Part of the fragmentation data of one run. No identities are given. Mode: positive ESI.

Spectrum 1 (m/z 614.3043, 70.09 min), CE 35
344.7608 (13), 356.2991 (11), 425.1224 (9), 429.2816 (27), 431.8257 (12), 450.1951 (16), 458.3940 (11), 460.4179 (14), 464.4662 (12), 491.2136 (13), 492.2383 (15), 538.2459 (12), 539.6233 (16), 541.5653 (13), 542.3453 (12), 548.2971 (12), 553.0493 (30), 565.5108 (14), 567.9454 (12), 568.8750 (28), 572.3853 (13), 577.5554 (9), 578.2751 (13), 587.4025 (10), 594.0353 (19), 595.2563 (67), 596.1569 (100), 597.1872 (25)

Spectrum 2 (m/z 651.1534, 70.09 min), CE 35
271.0473 (100), 272.1444 (14), 403.1622 (2), 433.1332 (5), 475.2457 (3), 519.1528 (58), 520.1807 (15), 565.1104 (5)

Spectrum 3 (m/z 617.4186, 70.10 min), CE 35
183.1282 (2), 195.0104 (3), 209.1897 (2), 221.0900 (7), 223.1553 (3), 225.1334 (4), 233.1338 (4), 247.1375 (3), 285.2413 (3), 287.2270 (4), 299.2552 (2), 377.3692 (2), 390.7768 (3), 511.4633 (7), 515.5769 (3), 525.4255 (100), 528.1199 (2), 541.4750 (3), 546.6581 (3), 553.4055 (3), 563.5006 (2), 571.1253 (3), 573.4704 (3), 575.6086 (3), 581.3768 (11), 598.7693 (9), 599.4518 (24), 600.1635 (3)

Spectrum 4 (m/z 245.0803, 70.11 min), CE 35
188.9896 (100), 207.0744 (5), 227.1189 (3)

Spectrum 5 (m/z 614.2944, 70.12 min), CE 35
198.1241 (10), 265.0228 (10), 303.1868 (11), 403.4571 (11), 412.7328 (11), 423.1040 (11), 441.4440 (20), 443.3529 (16), 450.3191 (16), 463.4204 (20), 467.5276 (13), 469.2305 (12), 479.8920 (18), 501.9524 (15), 510.2905 (14), 525.0836 (13), 541.3351 (18), 551.3564 (23), 555.0182 (26), 556.4198 (10), 567.3804 (31), 568.1654 (12), 569.5782 (19), 578.5474 (14), 595.6671 (95), 596.5528 (100), 597.9027 (16), 599.1665 (21)

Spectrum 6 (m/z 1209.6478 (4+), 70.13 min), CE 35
673.7076 (18), 719.2528 (24), 786.6107 (29), 831.6161 (15), 865.9703 (27), 923.3866 (28), 981.2535 (33), 1000.8312 (22), 1081.6023 (23), 1112.1289 (17), 1119.4326 (36), 1125.5911 (21), 1156.6235 (22), 1176.8977 (20), 1185.5889 (39), 1222.2770 (18), 1262.4995 (24), 1356.2815 (17), 1370.6870 (24), 1421.6544 (49), 1450.7955 (23), 1470.7228 (37), 1472.0070 (25), 1476.8397 (100), 1578.2241 (45), 1792.3308 (22), 1850.1711 (29), 1866.2880 (15)

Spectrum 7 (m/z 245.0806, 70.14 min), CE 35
188.9909 (100), 207.0911 (5), 226.9809 (3)

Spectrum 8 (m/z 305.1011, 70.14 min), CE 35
203.0091 (100), 287.2753 (3)

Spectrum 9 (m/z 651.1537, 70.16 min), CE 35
271.0663 (100), 433.1678 (5), 475.1157 (4), 501.0893 (2), 519.1537 (65), 565.2168 (5), 633.3591 (2)

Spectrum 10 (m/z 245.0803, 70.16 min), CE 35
188.9786 (100), 207.0757 (5), 227.1300 (3)

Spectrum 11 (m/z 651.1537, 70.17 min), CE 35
271.0820 (100), 272.0634 (14), 433.0933 (6), 475.1051 (3), 519.1393 (63), 520.2364 (15), 565.1970 (6), 633.4742 (3)

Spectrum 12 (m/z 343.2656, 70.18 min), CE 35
307.3018 (3), 314.3062 (5), 325.3495 (100)

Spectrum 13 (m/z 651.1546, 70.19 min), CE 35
271.0779 (100), 433.1262 (4), 475.2516 (2), 519.1473 (58), 565.2031 (4), 633.2978 (3)

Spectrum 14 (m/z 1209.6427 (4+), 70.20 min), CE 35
365.5039 (47), 423.2863 (13), 593.5930 (9), 631.2186 (22), 825.9908 (41), 959.5646 (28), 978.3981 (22), 993.9329 (44), 1025.4631 (33), 1029.4752 (44), 1047.6515 (55), 1173.0369 (17), 1174.0479 (100), 1191.9027 (74), 1227.3606 (59), 1366.7831 (80), 1450.5973 (16), 1756.1588 (71)

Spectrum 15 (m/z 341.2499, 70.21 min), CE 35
307.3583 (3), 314.3431 (4), 325.1786 (100)

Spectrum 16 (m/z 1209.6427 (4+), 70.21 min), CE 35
641.4504 (9), 869.3444 (19), 884.4851 (46), 885.6025 (8), 919.7030 (38), 1047.2793 (56), 1051.6516 (30), 1061.5780 (34), 1153.7960 (25), 1165.4835 (65), 1166.1106 (27), 1191.8998 (100), 1195.8661 (15), 1276.0100 (57), 1470.2958 (30), 1471.2643 (41)

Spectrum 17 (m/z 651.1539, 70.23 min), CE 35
271.0855 (100), 433.0604 (4), 475.2460 (3), 519.2326 (71), 565.1949 (5), 632.2253 (3), 633.1601 (3)

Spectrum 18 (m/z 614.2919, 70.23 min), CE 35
263.2554 (12), 265.2329 (13), 280.9900 (12), 304.3528 (13), 319.2238 (24), 325.2416 (12), 337.4117 (12), 382.4077 (13), 420.0747 (21), 449.0415 (22), 469.4914 (13), 513.4764 (15), 515.6154 (14), 525.6935 (33), 539.4259 (13), 542.4733 (16), 550.6556 (20), 551.7736 (31), 553.4500 (30), 555.2252 (19), 564.6647 (18), 570.5141 (19), 582.3178 (36), 583.0813 (13), 594.7730 (19), 595.6046 (77), 596.4358 (100), 602.2574 (27)

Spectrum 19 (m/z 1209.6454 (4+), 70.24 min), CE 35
430.1675 (41), 440.1212 (17), 635.2991 (14), 735.5197 (17), 765.4171 (19), 809.1007 (22), 845.6898 (10), 846.3772 (17), 885.1600 (12), 1025.7360 (54), 1043.8975 (31), 1080.3131 (27), 1097.5657 (71), 1110.2659 (15), 1191.7629 (67), 1192.6886 (100), 1451.2095 (20), 1583.3214 (19)

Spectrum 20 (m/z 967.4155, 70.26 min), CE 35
305.2256 (36), 407.1628 (23), 627.9741 (46), 639.7048 (35), 655.3911 (51), 698.3710 (38), 722.8223 (83), 729.4787 (25), 753.2699 (85), 763.4932 (38), 780.8344 (24), 785.3769 (56), 794.4882 (24), 800.4608 (70), 803.1503 (24), 804.6434 (98), 835.0700 (59), 837.5350 (49), 858.6435 (26), 863.0558 (28), 869.8369 (23), 878.2601 (49), 879.9668 (100), 880.6561 (58), 916.6049 (40), 931.6009 (45), 948.4431 (84), 952.8784 (33)

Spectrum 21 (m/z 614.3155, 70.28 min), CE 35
291.2799 (12), 345.0128 (9), 369.1924 (12), 395.3820 (11), 400.3659 (10), 427.5246 (10), 448.3419 (13), 449.9878 (12), 489.4998 (17), 501.0623 (15), 503.3601 (18), 513.3234 (14), 514.3854 (11), 521.0525 (18), 525.4747 (14), 553.5904 (15), 555.3717 (13), 568.3284 (11), 569.3892 (9), 570.3372 (13), 573.5024 (13), 578.3117 (35), 583.2104 (12), 584.6698 (13), 595.3869 (74), 596.3397 (100), 597.3425 (9), 600.3476 (10)

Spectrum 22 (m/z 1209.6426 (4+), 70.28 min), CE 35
446.3036 (8), 506.5884 (19), 529.0958 (8), 704.9716 (12), 774.5223 (8), 884.7156 (6), 902.5657 (7), 1046.5262 (5), 1047.5271 (100), 1085.2446 (32), 1103.0111 (14), 1122.0624 (3), 1165.3191 (9), 1174.4017 (4), 1189.3066 (23), 1192.2449 (14), 1268.4954 (14), 1460.0087 (5), 1568.1820 (18), 1649.9813 (7), 1678.8721 (25), 1713.8314 (9), 1812.7150 (13)

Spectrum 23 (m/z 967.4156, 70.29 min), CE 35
411.0707 (7), 412.1725 (8), 448.4565 (4), 473.8899 (7), 560.2673 (5), 611.2469 (8), 617.1129 (5), 687.4583 (4), 717.7769 (6), 735.7875 (13), 747.1249 (3), 750.2828 (13), 767.2374 (8), 803.5685 (12), 804.5566 (14), 805.3812 (18), 816.7136 (5), 818.3649 (14), 820.0320 (6), 848.0032 (6), 852.0007 (5), 891.4987 (8), 909.6877 (8), 921.6698 (12), 934.1187 (6), 935.9166 (11), 948.7595 (100), 949.5674 (14)

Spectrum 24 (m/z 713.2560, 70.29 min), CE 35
243.1609 (21), 306.8577 (12), 341.1882 (21), 388.6650 (15), 419.3452 (10), 440.0718 (11), 445.5269 (13), 451.1372 (11), 468.8232 (9), 472.9311 (12), 480.2162 (10), 541.2136 (20), 545.3668 (12), 564.1210 (23), 580.7019 (10), 617.2264 (20), 626.5255 (10), 643.4263 (18), 652.3578 (22), 667.3483 (21), 669.3522 (12), 671.3290 (13), 672.5067 (9), 675.3004 (11), 676.8433 (20), 681.2896 (16), 694.4744 (51), 695.3967 (100)

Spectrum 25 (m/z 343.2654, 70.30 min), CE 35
307.2906 (4), 325.2419 (100)

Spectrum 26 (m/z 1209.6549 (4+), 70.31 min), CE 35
468.4095 (24), 501.1835 (49), 519.2556 (8), 657.4750 (12), 735.4531 (18), 788.5115 (71), 853.6528 (30), 863.5206 (36), 867.7528 (12), 911.5375 (22), 949.3665 (28), 1047.5413 (100), 1107.7301 (90), 1191.5851 (50), 1284.6681 (77), 1293.9393 (35), 1371.9779 (27)

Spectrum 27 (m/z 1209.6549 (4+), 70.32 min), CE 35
705.1282 (51), 811.1026 (36), 837.9297 (25), 846.8435 (23), 865.7269 (59), 915.9551 (42), 982.6909 (31), 1036.7000 (24), 1047.7523 (39), 1078.4409 (36), 1086.4700 (24), 1125.5535 (46), 1164.9773 (23), 1173.1124 (47), 1176.0090 (24), 1183.6981 (54), 1191.5031 (56), 1211.8434 (48), 1260.9952 (100), 1298.0186 (27), 1302.6311 (30), 1330.7694 (83), 1354.8607 (34), 1421.1061 (37), 1476.1659 (76), 1536.9304 (47), 1744.2693 (22), 1928.4108 (29)

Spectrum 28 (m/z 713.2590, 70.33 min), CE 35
341.3117 (24), 375.2581 (11), 401.3919 (18), 419.4996 (12), 440.3752 (14), 441.2959 (14), 445.4406 (26), 485.0930 (13), 553.3839 (17), 554.8157 (16), 557.3519 (12), 558.6320 (39), 561.7947 (25), 583.3358 (26), 584.5968 (16), 586.7156 (19), 594.1172 (12), 597.4435 (16), 607.6028 (12), 621.3810 (25), 623.5290 (37), 649.1653 (14), 681.1801 (13), 682.6255 (29), 694.5075 (70), 695.4556 (100), 696.4579 (11), 703.9094 (14)

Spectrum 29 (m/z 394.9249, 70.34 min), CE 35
146.9253 (27), 154.9867 (3), 291.1238 (7), 300.3367 (2), 331.0714 (3), 333.0163 (3), 335.2158 (4), 337.3013 (3), 347.9901 (5), 349.1826 (6), 359.0219 (5), 362.8611 (3), 376.2802 (17), 377.2228 (100)

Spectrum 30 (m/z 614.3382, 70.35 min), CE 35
283.0846 (13), 347.2700 (12), 354.1793 (8), 395.3581 (10), 440.1960 (8), 449.7704 (9), 458.6856 (11), 462.9392 (18), 478.4162 (7), 480.4023 (14), 485.4974 (17), 486.7343 (16), 498.1822 (7), 511.9004 (11), 521.3889 (11), 549.9726 (7), 553.7209 (22), 568.4426 (16), 569.4590 (10), 571.1833 (7), 572.9149 (7), 585.4300 (15), 591.1275 (10), 594.3071 (8), 595.4251 (80), 596.3550 (100), 597.3640 (20), 604.9111 (27)

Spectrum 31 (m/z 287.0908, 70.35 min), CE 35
203.0118 (100)

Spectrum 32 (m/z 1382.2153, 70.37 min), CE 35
645.1129 (13), 801.3990 (38), 1035.6490 (48), 1270.2943 (30), 1367.8107 (100)

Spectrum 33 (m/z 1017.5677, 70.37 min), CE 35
308.2625 (28), 309.2461 (23), 392.0411 (16), 453.6541 (18), 498.4256 (23), 668.2766 (25), 674.3098 (17), 708.4131 (27), 745.7377 (18), 769.3546 (19), 779.8298 (25), 836.7511 (16), 838.7748 (24), 852.6296 (20), 854.3036 (88), 855.2188 (100), 869.3517 (48), 878.6556 (46), 898.1744 (38), 929.4130 (52), 934.8173 (23), 953.0453 (35), 970.2229 (40), 978.6746 (19), 981.3628 (22), 983.9202 (43), 986.8358 (38), 999.4238 (45)

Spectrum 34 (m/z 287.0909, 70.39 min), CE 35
203.0016 (100)

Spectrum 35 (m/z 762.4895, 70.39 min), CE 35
417.3259 (2), 532.8784 (3), 565.4600 (3), 582.4907 (2), 589.5997 (27), 597.6310 (3), 621.5524 (100), 702.1553 (2), 716.2625 (3), 730.4783 (57), 739.4269 (2), 744.5369 (7)

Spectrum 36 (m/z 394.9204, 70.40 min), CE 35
147.0213 (25), 154.8741 (3), 212.8681 (2), 291.1617 (8), 313.3669 (2), 319.1990 (2), 323.2258 (3), 335.2383 (2), 337.1389 (4), 348.2819 (9), 349.2820 (4), 351.1623 (2), 359.1464 (2), 363.0494 (3), 376.4144 (18), 377.4057 (100), 385.2699 (3)

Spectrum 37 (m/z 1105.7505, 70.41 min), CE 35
376.0599 (34), 468.2053 (7), 519.2985 (100), 567.2214 (40), 646.4192 (17), 711.5020 (54), 735.8828 (13), 760.3590 (16), 925.7505 (25), 933.7988 (55), 943.5177 (56), 955.4626 (34), 976.9143 (20), 984.9834 (58), 993.1564 (17), 1017.7893 (18), 1033.0947 (49), 1060.4404 (39), 1074.1970 (83), 1087.2351 (95)

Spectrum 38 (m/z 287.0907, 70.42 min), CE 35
203.0078 (100)

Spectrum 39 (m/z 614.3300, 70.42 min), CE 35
279.2045 (8), 304.1384 (12), 365.2949 (13), 371.2262 (8), 384.7916 (8), 404.1091 (10), 439.7249 (10), 454.9681 (9), 456.0661 (14), 458.4003 (11), 465.4467 (9), 468.3222 (9), 482.0567 (8), 489.1179 (8), 490.5165 (12), 497.5677 (7), 513.1665 (7), 532.7786 (13), 533.4511 (9), 558.3868 (13), 570.2589 (21), 577.5381 (7), 581.4377 (11), 582.5041 (11), 587.6317 (8), 591.0577 (21), 595.4895 (46), 596.2621 (100)

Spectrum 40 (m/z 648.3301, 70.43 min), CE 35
191.1155 (5), 195.0327 (3), 205.1297 (3), 221.1788 (4), 223.1551 (16), 237.2426 (3), 274.2327 (10), 285.3468 (3), 315.0809 (4), 317.2481 (3), 327.2477 (13), 330.9863 (3), 341.3277 (14), 373.2983 (75), 399.1952 (10), 416.2229 (15), 444.1274 (3), 463.0447 (4), 487.3968 (3), 502.3347 (3), 518.6138 (7), 519.3329 (100), 546.6313 (3), 573.3587 (13), 611.6163 (4), 629.3182 (8), 630.4526 (18), 631.3412 (5)

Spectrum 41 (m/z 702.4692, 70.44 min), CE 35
340.2849 (18), 362.1492 (42), 372.1207 (12), 435.7743 (15), 463.3732 (10), 474.4633 (18), 483.7208 (11), 484.7937 (15), 520.6813 (23), 540.6873 (21), 553.6505 (13), 563.5405 (11), 575.5093 (20), 609.3447 (23), 611.7219 (15), 628.5049 (14), 640.5544 (19), 642.2432 (29), 643.8657 (12), 646.6172 (10), 655.8741 (10), 659.6116 (10), 666.3265 (18), 667.2548 (20), 673.3007 (16), 674.6270 (26), 684.2869 (100), 686.3850 (18)

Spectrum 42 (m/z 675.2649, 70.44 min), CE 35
241.2655 (8), 267.1375 (21), 269.2916 (47), 399.3298 (10), 462.2311 (8), 489.2213 (15), 490.1510 (6), 494.4084 (24), 512.3812 (31), 565.4393 (7), 567.3818 (6), 581.4150 (11), 583.4446 (15), 584.2278 (10), 585.2884 (9), 586.3987 (6), 589.3077 (6), 597.4174 (29), 607.1810 (9), 613.3054 (100), 615.4030 (12), 625.3818 (35), 629.1399 (8), 638.9042 (18), 639.5284 (61), 641.0591 (7), 656.7037 (41), 657.5161 (88)

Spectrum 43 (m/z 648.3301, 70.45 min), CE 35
191.1328 (2), 206.7748 (2), 223.1095 (7), 265.1674 (3), 273.9691 (5), 305.2486 (3), 315.1317 (6), 327.1547 (18), 331.3922 (3), 341.1967 (15), 373.2432 (67), 381.1784 (3), 399.4492 (4), 415.7169 (4), 416.4282 (14), 451.1552 (4), 501.2952 (2), 502.3107 (6), 519.3384 (100), 558.8135 (3), 573.3858 (11), 601.7744 (2), 605.2687 (3), 612.0268 (2), 629.4241 (14), 630.2901 (12), 631.3232 (5), 639.2820 (3)

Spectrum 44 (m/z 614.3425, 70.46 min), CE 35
312.3840 (10), 329.2435 (13), 341.2648 (12), 348.1700 (12), 416.4606 (11), 449.2966 (11), 469.4988 (11), 487.1378 (23), 488.4958 (19), 496.2761 (10), 529.1739 (12), 533.3224 (12), 533.9737 (14), 540.9085 (15), 555.6630 (20), 563.1902 (10), 567.3205 (18), 569.3944 (12), 581.3400 (42), 582.7635 (15), 584.2310 (11), 591.2674 (15), 595.4530 (81), 596.3358 (100), 597.2634 (10), 598.3773 (18), 605.6287 (20), 608.3505 (10)

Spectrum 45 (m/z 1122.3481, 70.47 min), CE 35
482.2737 (3), 519.3212 (6), 550.1421 (4), 554.2260 (4), 666.1368 (4), 678.3986 (3), 778.1515 (22), 790.1857 (10), 791.3524 (2), 839.4391 (3), 878.0619 (14), 878.9478 (7), 890.0492 (18), 890.9784 (12), 930.8842 (5), 959.8522 (2), 970.0546 (6), 977.7419 (4), 990.1533 (100), 991.0701 (7), 1008.1211 (5), 1021.4557 (6), 1029.1599 (4), 1036.3916 (3), 1077.4578 (2), 1104.1460 (10)

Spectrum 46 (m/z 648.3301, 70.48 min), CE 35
191.1960 (3), 203.1951 (3), 221.2367 (3), 223.0609 (10), 274.2105 (4), 309.1742 (3), 315.2544 (8), 327.1606 (13), 328.2596 (3), 341.1492 (15), 342.2355 (6), 373.2341 (78), 374.3068 (16), 381.2491 (4), 399.2177 (10), 416.2964 (15), 417.2714 (4), 437.4100 (3), 444.2986 (4), 487.5435 (3), 502.3860 (9), 505.5060 (3), 519.2708 (100), 520.2604 (29), 573.3834 (10), 613.3558 (3), 630.5739 (9), 631.3182 (8)

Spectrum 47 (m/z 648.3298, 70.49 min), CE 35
191.1734 (4), 195.0725 (3), 205.0991 (3), 206.9745 (5), 223.0420 (14), 249.0555 (4), 265.2126 (3), 274.1501 (4), 291.1617 (3), 305.2942 (3), 315.2799 (4), 327.1715 (9), 330.9818 (4), 341.2057 (14), 373.3111 (79), 381.0732 (4), 397.1465 (3), 399.4026 (7), 416.3624 (16), 444.1959 (4), 451.2661 (3), 502.2377 (9), 519.3110 (100), 572.6871 (2), 573.4304 (15), 629.3825 (12), 630.2880 (9), 631.3391 (5)

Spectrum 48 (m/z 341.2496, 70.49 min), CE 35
121.1387 (4), 135.1224 (4), 149.1466 (2), 160.9760 (3), 189.1604 (2), 305.2325 (3), 323.2136 (100)

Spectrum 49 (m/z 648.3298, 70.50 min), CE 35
191.1674 (3), 209.0384 (3), 221.0809 (2), 223.1392 (6), 224.1044 (2), 274.1361 (5), 309.3345 (3), 315.1596 (6), 317.1415 (2), 327.2087 (14), 331.1627 (3), 341.2324 (11), 342.2672 (5), 373.2442 (55), 374.2046 (17), 399.3973 (6), 416.3200 (14), 417.4119 (5), 427.4742 (2), 437.3949 (3), 444.3315 (3), 487.3882 (4), 502.5125 (5), 519.2790 (100), 520.3115 (25), 573.3497 (9), 630.3959 (8), 631.4378 (9)

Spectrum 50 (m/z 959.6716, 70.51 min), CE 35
453.2374 (30), 501.3441 (16), 626.3866 (8), 663.4957 (9), 688.5956 (17), 699.6761 (20), 711.7287 (23), 717.7875 (11), 753.3986 (13), 755.4214 (13), 765.1437 (18), 796.8375 (16), 804.9709 (24), 807.8098 (9), 810.1791 (16), 831.2496 (23), 886.7112 (12), 889.8929 (9), 893.6189 (11), 894.9930 (16), 897.2899 (9), 898.8799 (27), 909.1682 (8), 913.2977 (17), 922.4106 (19), 935.5708 (37), 941.4333 (100), 942.3294 (8)

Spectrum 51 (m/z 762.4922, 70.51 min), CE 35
277.2258 (4), 508.9115 (3), 564.8951 (2), 589.5551 (43), 600.5082 (3), 621.5172 (100), 718.3797 (2), 726.1926 (2), 726.9855 (2), 730.4048 (73), 736.0984 (2), 737.1489 (4), 744.2945 (6), 745.2593 (3)

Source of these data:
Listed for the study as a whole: Petroselinum crispum, blank sample
Acquired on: LTQ-FT (Thermo Fisher Scientific)
Run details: organism: Petroselinum crispum; treatment: cultivation shelf grown; cultivar: Paramount
Title: LC-MS analysis of parsley
